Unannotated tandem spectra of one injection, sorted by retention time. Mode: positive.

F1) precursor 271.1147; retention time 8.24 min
m/z 271.1151 <1000>; 184.8892 <336>; 135.0028 <94>; 71.0856 <65>; 57.0702 <83>

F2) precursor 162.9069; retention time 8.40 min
m/z 162.9058 <189>; 122.0597 <229>; 113.9638 <182>; 105.0336 <1000>; 90.9767 <169>; 69.8774 <151>; 57.0703 <265>; 56.9201 <127>

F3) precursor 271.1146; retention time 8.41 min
m/z 271.1149 <1000>; 185.8889 <72>; 184.8884 <500>; 175.1137 <60>; 167.2072 <56>; 136.1070 <55>; 57.0704 <237>

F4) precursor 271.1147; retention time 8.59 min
m/z 271.1151 <1000>; 185.8887 <75>; 184.8890 <515>; 135.0028 <97>; 57.0703 <64>

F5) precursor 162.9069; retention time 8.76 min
m/z 162.9064 <198>; 122.0713 <207>; 113.9635 <239>; 105.0335 <1000>; 98.8610 <184>; 90.9768 <706>; 77.9516 <178>; 52.0286 <164>

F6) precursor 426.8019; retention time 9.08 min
m/z 184.8885 <77>; 105.8569 <39>; 90.9766 <1000>; 80.9481 <182>

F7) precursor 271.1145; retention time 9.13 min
m/z 271.1149 <1000>; 230.1405 <50>; 225.1103 <32>; 213.7922 <30>; 185.8891 <56>; 184.8887 <553>; 162.9975 <58>; 148.0872 <31>; 135.0026 <212>; 124.0867 <50>; 90.9769 <29>

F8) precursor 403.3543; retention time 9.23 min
m/z 403.3574 <1000>; 182.8936 <82>; 158.9637 <80>; 130.8767 <56>; 107.9667 <283>; 90.9766 <387>; 89.8986 <67>; 82.9450 <98>; 80.9479 <94>; 64.9778 <80>; 57.0699 <51>

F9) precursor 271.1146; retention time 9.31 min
m/z 271.1147 <1000>; 230.1416 <117>; 219.0481 <30>; 185.8889 <51>; 184.8887 <381>; 162.9977 <59>; 148.0869 <54>; 135.0027 <229>; 90.9768 <44>; 68.0404 <33>; 64.9778 <26>

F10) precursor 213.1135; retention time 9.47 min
m/z 213.1131 <1000>; 195.1313 <29>; 145.0427 <54>; 129.0483 <30>; 127.9529 <26>; 88.0756 <41>; 60.0448 <25>

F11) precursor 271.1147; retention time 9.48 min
m/z 271.1146 <1000>; 230.1395 <53>; 203.0648 <52>; 184.8887 <218>; 162.9976 <183>; 135.0030 <298>; 124.0864 <45>; 93.0391 <33>; 90.9768 <39>

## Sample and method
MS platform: Q Exactive
Sample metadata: run type: blank
Data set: SEED - Fpr1
Keywords: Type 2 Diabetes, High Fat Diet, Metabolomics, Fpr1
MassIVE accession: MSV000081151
